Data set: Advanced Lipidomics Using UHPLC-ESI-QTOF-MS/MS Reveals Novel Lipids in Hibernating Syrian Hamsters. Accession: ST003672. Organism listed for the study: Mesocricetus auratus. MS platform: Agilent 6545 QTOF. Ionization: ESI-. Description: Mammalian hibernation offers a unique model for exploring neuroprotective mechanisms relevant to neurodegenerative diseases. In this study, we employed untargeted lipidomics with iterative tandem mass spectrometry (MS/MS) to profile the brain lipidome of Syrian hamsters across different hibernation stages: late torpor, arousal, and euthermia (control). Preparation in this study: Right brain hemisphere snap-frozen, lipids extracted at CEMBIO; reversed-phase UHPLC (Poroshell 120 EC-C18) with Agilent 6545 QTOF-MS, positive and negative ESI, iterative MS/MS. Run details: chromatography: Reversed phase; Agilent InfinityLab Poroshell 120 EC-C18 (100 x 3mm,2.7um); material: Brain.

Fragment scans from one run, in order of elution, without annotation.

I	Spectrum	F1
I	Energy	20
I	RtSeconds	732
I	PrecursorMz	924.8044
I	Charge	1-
|mz|intensity|
|---|---|
|83.025|6|
|94.981|5|
|112.985|83|
|130.946|11|
|168.069|4|
|196.036|4|
|277.183|100|
|508.514|4|
|798.798|4|
|886.464|6|
END

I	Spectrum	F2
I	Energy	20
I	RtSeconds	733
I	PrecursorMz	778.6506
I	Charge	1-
|mz|intensity|
|---|---|
|59.014|12|
|61.989|49|
|100.934|43|
|130.944|100|
|131.033|12|
|718.591|22|
END

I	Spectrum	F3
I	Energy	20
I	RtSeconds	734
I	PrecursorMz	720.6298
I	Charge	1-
|mz|intensity|
|---|---|
|59.014|100|
|73.937|41|
|141.017|49|
|143.996|34|
|232.032|39|
|322.962|48|
|499.139|36|
|586.003|41|
|646.610|45|
|682.635|40|
END

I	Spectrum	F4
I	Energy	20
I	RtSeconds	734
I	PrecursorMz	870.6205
|mz|intensity|
|---|---|
|59.015|6|
|61.988|8|
|89.025|7|
|810.683|100|
|811.684|16|
|870.623|11|
END

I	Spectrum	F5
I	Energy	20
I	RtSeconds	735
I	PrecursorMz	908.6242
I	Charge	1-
|mz|intensity|
|---|---|
|68.994|52|
|78.919|64|
|112.986|62|
|385.230|18|
|580.337|41|
|652.618|23|
|660.132|23|
|721.475|25|
|826.631|39|
|908.616|100|
END

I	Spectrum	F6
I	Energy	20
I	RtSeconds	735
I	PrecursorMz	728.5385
|mz|intensity|
|---|---|
|61.989|48|
|80.916|100|
|140.013|77|
|281.243|77|
|338.339|42|
|471.332|70|
|560.816|52|
|638.659|67|
|655.830|65|
|668.609|53|
END

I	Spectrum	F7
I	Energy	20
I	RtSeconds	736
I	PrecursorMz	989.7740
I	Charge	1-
|mz|intensity|
|---|---|
|61.988|18|
|159.976|9|
|339.793|9|
|538.785|24|
|588.327|11|
|602.342|9|
|753.007|11|
|841.052|12|
|881.155|12|
|989.774|100|
END

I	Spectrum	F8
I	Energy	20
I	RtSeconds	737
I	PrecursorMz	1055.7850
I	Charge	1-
|mz|intensity|
|---|---|
|283.263|10|
|328.232|15|
|380.227|20|
|445.272|10|
|451.220|18|
|460.136|9|
|630.282|10|
|745.560|11|
|974.603|12|
|1055.786|100|
END

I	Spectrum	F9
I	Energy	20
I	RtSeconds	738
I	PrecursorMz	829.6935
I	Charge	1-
|mz|intensity|
|---|---|
|68.995|16|
|101.024|9|
|112.985|100|
|340.843|4|
|649.630|5|
|769.730|7|
|829.694|69|
END

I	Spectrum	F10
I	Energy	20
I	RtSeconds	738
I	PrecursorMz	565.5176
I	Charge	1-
|mz|intensity|
|---|---|
|59.013|22|
|141.014|16|
|183.003|25|
|236.242|17|
|269.241|21|
|283.261|32|
|319.015|44|
|451.456|19|
|520.440|14|
|565.519|100|
END

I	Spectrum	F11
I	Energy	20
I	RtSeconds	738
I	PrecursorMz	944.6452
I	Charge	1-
|mz|intensity|
|---|---|
|95.119|42|
|130.943|100|
|152.071|40|
|256.236|48|
|260.062|50|
|283.263|37|
|667.312|41|
|700.212|52|
|880.948|39|
|944.637|63|
END

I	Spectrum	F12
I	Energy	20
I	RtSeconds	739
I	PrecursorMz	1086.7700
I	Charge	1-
|mz|intensity|
|---|---|
|141.018|29|
|438.867|23|
|513.353|36|
|678.970|24|
|885.265|20|
|1004.769|52|
|1005.204|19|
|1005.766|29|
|1026.748|39|
|1086.766|100|
END

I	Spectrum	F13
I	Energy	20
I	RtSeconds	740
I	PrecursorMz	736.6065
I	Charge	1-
|mz|intensity|
|---|---|
|59.013|53|
|61.987|20|
|112.985|100|
|319.013|16|
|407.187|20|
|429.066|13|
|473.009|14|
|490.998|13|
|648.631|18|
|676.654|22|
END

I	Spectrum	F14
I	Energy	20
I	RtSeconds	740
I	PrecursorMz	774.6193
|mz|intensity|
|---|---|
|59.014|79|
|68.996|5|
|91.002|5|
|112.984|93|
|446.957|5|
|471.004|5|
|528.965|8|
|610.995|5|
|715.540|6|
|715.591|100|
END

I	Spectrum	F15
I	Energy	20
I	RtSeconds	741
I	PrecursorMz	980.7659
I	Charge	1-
|mz|intensity|
|---|---|
|805.985|100|
|806.988|42|
END

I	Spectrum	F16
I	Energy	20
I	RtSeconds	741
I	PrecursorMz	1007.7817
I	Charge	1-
|mz|intensity|
|---|---|
|61.986|25|
|291.202|16|
|309.031|15|
|487.907|14|
|503.075|18|
|614.695|22|
|756.405|15|
|860.594|14|
|977.023|15|
|1007.788|100|
END

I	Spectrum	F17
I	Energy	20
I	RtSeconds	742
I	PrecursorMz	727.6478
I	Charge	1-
|mz|intensity|
|---|---|
|59.013|17|
|61.988|83|
|70.956|5|
|281.138|6|
|364.211|6|
|666.648|13|
|667.644|100|
|677.667|6|
|682.606|5|
|710.615|5|
END

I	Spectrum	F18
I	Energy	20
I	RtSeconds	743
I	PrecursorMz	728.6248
|mz|intensity|
|---|---|
|59.014|37|
|61.988|100|
|217.003|23|
|255.235|29|
|265.004|29|
|347.010|22|
|581.963|22|
|663.592|24|
|668.642|63|
|728.635|23|
END

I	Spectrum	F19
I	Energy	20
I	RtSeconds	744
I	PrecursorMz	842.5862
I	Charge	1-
|mz|intensity|
|---|---|
|61.989|60|
|71.014|35|
|141.014|73|
|158.974|100|
|249.979|41|
|600.347|35|
|754.306|34|
|755.564|34|
|815.718|35|
|842.584|97|
END

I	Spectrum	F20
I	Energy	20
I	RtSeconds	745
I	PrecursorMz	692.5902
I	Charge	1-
|mz|intensity|
|---|---|
|59.014|100|
|60.016|7|
|248.285|4|
|283.261|4|
|365.267|7|
|480.431|6|
|633.460|10|
END

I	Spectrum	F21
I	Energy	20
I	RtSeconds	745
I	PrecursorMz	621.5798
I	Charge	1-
|mz|intensity|
|---|---|
|59.013|100|
|283.263|14|
|359.185|17|
|379.123|23|
|396.393|24|
|401.004|20|
|438.761|14|
|446.119|15|
|529.461|39|
|621.581|68|
END

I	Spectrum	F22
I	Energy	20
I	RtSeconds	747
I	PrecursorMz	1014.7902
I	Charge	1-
|mz|intensity|
|---|---|
|86.900|18|
|141.015|22|
|339.196|21|
|372.293|14|
|608.242|33|
|711.754|14|
|755.612|16|
|848.923|14|
|955.516|13|
|1014.787|100|
END

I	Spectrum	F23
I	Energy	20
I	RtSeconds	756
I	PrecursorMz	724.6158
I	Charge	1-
|mz|intensity|
|---|---|
|59.014|100|
|141.018|16|
|161.031|9|
|169.098|16|
|266.766|13|
|474.415|15|
|482.977|7|
|642.484|9|
|664.630|32|
|721.345|7|
END

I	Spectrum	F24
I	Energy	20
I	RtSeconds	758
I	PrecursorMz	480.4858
|mz|intensity|
|---|---|
|59.014|100|
|60.018|5|
|420.301|8|
|421.298|19|
|480.486|23|
END

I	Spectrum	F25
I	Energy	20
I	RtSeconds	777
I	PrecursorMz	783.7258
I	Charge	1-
|mz|intensity|
|---|---|
|61.988|18|
|141.018|8|
|283.322|6|
|422.712|7|
|459.040|6|
|485.660|8|
|506.813|7|
|619.961|9|
|723.706|100|
|724.701|12|
END

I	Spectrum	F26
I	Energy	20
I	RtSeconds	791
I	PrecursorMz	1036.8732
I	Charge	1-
|mz|intensity|
|---|---|
|291.190|32|
|573.937|47|
|647.250|27|
|769.574|27|
|780.634|42|
|798.640|36|
|873.250|25|
|961.854|25|
|994.227|26|
|1036.875|100|
END

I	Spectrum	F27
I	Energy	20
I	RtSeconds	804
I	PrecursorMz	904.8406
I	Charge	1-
|mz|intensity|
|---|---|
|95.975|12|
|226.969|13|
|265.151|18|
|359.037|12|
|387.019|15|
|633.314|15|
|811.921|12|
|844.824|100|
|845.815|11|
|904.840|22|
END

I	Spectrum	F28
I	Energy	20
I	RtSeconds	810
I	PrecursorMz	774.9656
|mz|intensity|
|---|---|
|59.014|43|
|446.955|7|
|715.591|100|
END

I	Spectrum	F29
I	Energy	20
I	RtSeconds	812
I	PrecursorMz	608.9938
|mz|intensity|
|---|---|
|59.014|39|
|141.018|22|
|183.005|22|
|223.020|26|
|265.006|44|
|281.097|17|
|305.019|16|
|347.011|100|
|348.008|15|
|444.960|17|
END

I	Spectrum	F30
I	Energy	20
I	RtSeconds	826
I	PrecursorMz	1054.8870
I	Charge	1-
|mz|intensity|
|---|---|
|141.014|52|
|411.979|28|
|581.192|29|
|677.347|28|
|822.959|24|
|842.776|24|
|859.411|29|
|925.920|28|
|1045.201|33|
|1054.880|100|
END

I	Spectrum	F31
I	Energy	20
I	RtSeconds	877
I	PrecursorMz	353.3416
|mz|intensity|
|---|---|
|78.113|4|
|99.088|10|
|118.969|10|
|146.966|6|
|148.175|5|
|152.985|8|
|202.807|10|
|294.242|8|
|347.146|9|
|353.342|100|
END

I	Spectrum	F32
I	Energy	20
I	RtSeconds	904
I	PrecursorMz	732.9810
|mz|intensity|
|---|---|
|61.987|65|
|248.092|50|
|262.026|60|
|265.007|64|
|404.941|44|
|471.001|100|
|486.971|54|
|525.009|78|
|552.991|47|
|568.189|39|
END

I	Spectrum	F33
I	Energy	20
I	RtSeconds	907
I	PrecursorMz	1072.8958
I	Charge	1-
|mz|intensity|
|---|---|
|118.966|10|
|141.017|10|
|143.992|11|
|173.180|13|
|433.295|15|
|450.696|14|
|626.727|14|
|909.183|10|
|914.493|10|
|1072.896|100|
END

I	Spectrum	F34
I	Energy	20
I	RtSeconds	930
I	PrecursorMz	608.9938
|mz|intensity|
|---|---|
|59.015|21|
|116.972|56|
|141.014|88|
|143.991|20|
|183.005|45|
|265.009|39|
|280.949|35|
|319.013|22|
|322.961|33|
|347.009|100|
END

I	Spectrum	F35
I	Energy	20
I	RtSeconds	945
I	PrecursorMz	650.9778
|mz|intensity|
|---|---|
|59.014|77|
|89.025|55|
|92.927|62|
|116.972|100|
|322.969|73|
|323.002|67|
|323.182|72|
|365.266|67|
|525.042|61|
|540.108|55|
END

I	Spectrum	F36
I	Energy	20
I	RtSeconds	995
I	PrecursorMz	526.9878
|mz|intensity|
|---|---|
|116.975|31|
|119.034|31|
|141.015|100|
|189.833|19|
|223.018|21|
|265.005|92|
|265.073|20|
|347.012|29|
|419.510|30|
|464.979|22|
END

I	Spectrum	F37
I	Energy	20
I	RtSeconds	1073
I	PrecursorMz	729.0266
|mz|intensity|
|---|---|
|59.011|52|
|61.986|56|
|319.020|54|
|401.017|100|
|442.881|68|
|482.976|67|
|483.022|88|
|564.417|48|
|565.024|66|
|692.290|78|
END

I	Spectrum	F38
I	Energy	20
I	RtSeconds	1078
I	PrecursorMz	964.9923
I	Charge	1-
|mz|intensity|
|---|---|
|143.988|30|
|270.248|36|
|704.412|34|
|718.968|38|
|800.983|100|
|801.992|39|
|882.991|52|
|905.614|42|
|953.059|32|
|965.005|30|
END

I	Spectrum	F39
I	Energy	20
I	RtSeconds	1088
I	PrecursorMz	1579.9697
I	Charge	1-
|mz|intensity|
|---|---|
|58.333|30|
|108.013|47|
|110.784|29|
|123.913|36|
|463.654|41|
|561.327|28|
|1063.514|34|
|1484.683|29|
|1545.768|34|
|1579.973|100|
END

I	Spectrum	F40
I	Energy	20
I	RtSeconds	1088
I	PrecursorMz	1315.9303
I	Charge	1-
|mz|intensity|
|---|---|
|212.993|84|
|260.992|100|
|281.005|55|
|301.009|56|
|472.563|65|
|570.958|62|
|582.525|63|
|791.918|71|
|903.682|52|
|1263.664|80|
END

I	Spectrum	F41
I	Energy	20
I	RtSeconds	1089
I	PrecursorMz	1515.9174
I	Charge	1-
|mz|intensity|
|---|---|
|91.574|69|
|112.458|46|
|123.557|48|
|256.877|46|
|328.297|43|
|557.920|76|
|654.023|46|
|775.922|60|
|891.917|100|
|1138.347|44|
END
